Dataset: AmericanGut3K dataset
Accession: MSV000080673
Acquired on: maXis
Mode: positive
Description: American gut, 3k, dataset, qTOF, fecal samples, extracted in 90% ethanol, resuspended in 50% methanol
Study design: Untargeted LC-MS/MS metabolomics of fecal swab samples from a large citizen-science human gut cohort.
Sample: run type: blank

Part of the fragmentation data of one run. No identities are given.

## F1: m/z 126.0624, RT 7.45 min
ProductMz	rel_int
84.0547	8
102.9467	14
126.0659	100

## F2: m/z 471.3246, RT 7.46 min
ProductMz	rel_int
282.8171	7
284.1526	8
284.8078	12
306.9481	7
332.2853	5
342.1243	5
368.2075	5
381.2794	7
433.2476	8
469.3521	7
471.3294	100

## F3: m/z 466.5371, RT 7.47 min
ProductMz	rel_int
107.9659	11
184.8923	6
214.9734	7
217.8927	8
239.1442	12
266.9965	6
368.7907	9
423.3672	7
428.9377	11
464.9682	6
466.5362	100

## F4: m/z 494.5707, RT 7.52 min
ProductMz	rel_int
123.1158	8
162.9009	6
276.0180	6
457.3355	7
492.2997	6
494.5678	100

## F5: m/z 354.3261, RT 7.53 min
ProductMz	rel_int
75.0234	9
76.0185	7
76.9961	5
97.0119	6
99.0622	12
109.0959	6
113.0779	6
117.0546	4
117.0727	23
118.0766	7
119.0666	7
121.1014	7
122.0700	6
145.1041	11
147.0638	4
147.0840	27
148.0810	4
149.0978	6
153.1184	9
155.1803	6
179.1763	5
198.1822	6
252.1461	6
255.2104	6
285.2616	5
313.2906	31
314.2981	4
326.8526	4
331.3008	100
331.6958	6
331.9159	4
332.1822	7
332.3071	28
332.9041	4
334.1744	5
350.3250	5

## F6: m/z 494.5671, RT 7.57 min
ProductMz	rel_int
99.0805	8
100.9187	6
163.1408	7
437.2253	5
474.0507	10
492.0315	8
492.5465	6
494.5704	100

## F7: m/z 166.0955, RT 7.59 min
ProductMz	rel_int
82.0257	9
109.0789	8
120.0798	8
124.0872	100
125.0860	19
150.0567	5
166.0950	87

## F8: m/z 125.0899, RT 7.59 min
ProductMz	rel_int
79.9510	100
84.0317	47
84.0803	55
108.0650	49

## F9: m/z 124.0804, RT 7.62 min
ProductMz	rel_int
83.0592	100

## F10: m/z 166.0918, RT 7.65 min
ProductMz	rel_int
105.0696	7
124.0855	100
125.0907	13
128.0449	6

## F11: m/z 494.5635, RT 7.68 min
ProductMz	rel_int
107.0135	5
187.1254	7
236.2340	6
271.1165	4
450.7269	5
492.5119	6
494.5654	100

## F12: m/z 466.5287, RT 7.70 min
ProductMz	rel_int
146.0534	100
217.8727	68
324.2641	84
367.6888	68

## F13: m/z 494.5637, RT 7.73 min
ProductMz	rel_int
115.0761	7
263.8667	8
282.8123	4
284.8042	5
326.8199	9
428.6925	6
494.5684	100

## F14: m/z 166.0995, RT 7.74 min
ProductMz	rel_int
123.0813	9
124.0861	69
125.0742	6
132.0787	6
138.1012	9
166.0982	100

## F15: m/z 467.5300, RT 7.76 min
ProductMz	rel_int
198.9686	68
199.9359	100
267.0157	90
282.0729	65
428.9041	77
465.1584	65

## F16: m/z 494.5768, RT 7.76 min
ProductMz	rel_int
96.0879	97
98.9869	100
232.0701	54
251.9311	68
286.9718	70
307.8039	57
308.0400	59
365.7776	54
375.7335	43
434.3181	59
492.5453	73

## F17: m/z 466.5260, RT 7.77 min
ProductMz	rel_int
123.1117	7
142.0941	6
162.9020	8
205.1957	7
285.8020	7
310.1431	6
368.7974	8
463.4463	5
466.5322	100

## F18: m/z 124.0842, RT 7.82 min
ProductMz	rel_int
123.0919	18
123.5781	1
124.0863	100
124.4582	1

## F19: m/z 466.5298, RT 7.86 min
ProductMz	rel_int
111.1195	4
154.0274	4
154.0429	7
214.2500	4
226.0396	7
229.0172	10
248.1816	4
283.2647	4
341.2855	4
358.0734	4
390.8066	7
405.2462	4
434.3390	6
440.8518	4
466.5342	100

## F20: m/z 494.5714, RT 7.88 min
ProductMz	rel_int
90.9770	3
184.0692	3
224.9400	2
306.9436	2
463.4910	2
492.5620	12
494.5661	100

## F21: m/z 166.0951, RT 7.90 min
ProductMz	rel_int
84.0433	5
85.0488	5
119.9488	5
124.0865	58
125.0730	16
126.0978	5
148.0513	6
148.0885	4
150.0642	8
166.0959	100

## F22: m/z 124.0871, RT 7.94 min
ProductMz	rel_int
83.0603	4
124.0869	100

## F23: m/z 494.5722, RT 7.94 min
ProductMz	rel_int
111.0099	5
162.0191	4
186.8842	5
213.0535	4
244.2309	6
260.9094	4
264.1070	3
280.1756	5
352.3264	9
355.2388	4
376.0342	4
408.2769	3
436.3584	4
439.8114	4
439.8416	4
494.5661	100

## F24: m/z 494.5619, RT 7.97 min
ProductMz	rel_int
98.9783	2
184.0096	3
193.0882	4
233.1152	3
239.1498	2
242.2825	2
421.2120	2
433.1498	2
443.3982	3
455.1646	2
490.5685	2
492.5520	6
494.5651	100

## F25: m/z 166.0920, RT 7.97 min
ProductMz	rel_int
83.0575	13
122.0689	6
124.0852	100
125.0893	13
126.0665	7
147.0940	6
148.0877	8

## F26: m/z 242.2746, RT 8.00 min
ProductMz	rel_int
85.1011	100
240.3676	35

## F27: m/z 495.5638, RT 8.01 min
ProductMz	rel_int
98.9849	7
229.0487	5
229.8621	5
278.8145	5
289.1499	5
305.2561	9
336.2428	4
472.1713	5
478.8089	7
492.5739	6
493.5435	5
493.9431	5
495.5710	100

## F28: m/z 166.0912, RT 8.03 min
ProductMz	rel_int
85.0344	7
124.0852	100
125.0702	10
139.0998	6
148.0880	6
149.0774	9

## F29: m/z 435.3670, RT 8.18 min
ProductMz	rel_int
98.9828	100
100.9873	11
111.1142	5
125.0927	5
180.9844	7
183.9936	5
195.1217	5
196.9707	4
198.9875	6
211.0452	4
267.1651	9
281.1047	5
308.1914	4
420.8910	5

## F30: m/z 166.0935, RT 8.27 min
ProductMz	rel_int
84.0413	13
110.0825	8
124.0859	100
125.0797	29
127.0488	7
148.0773	7
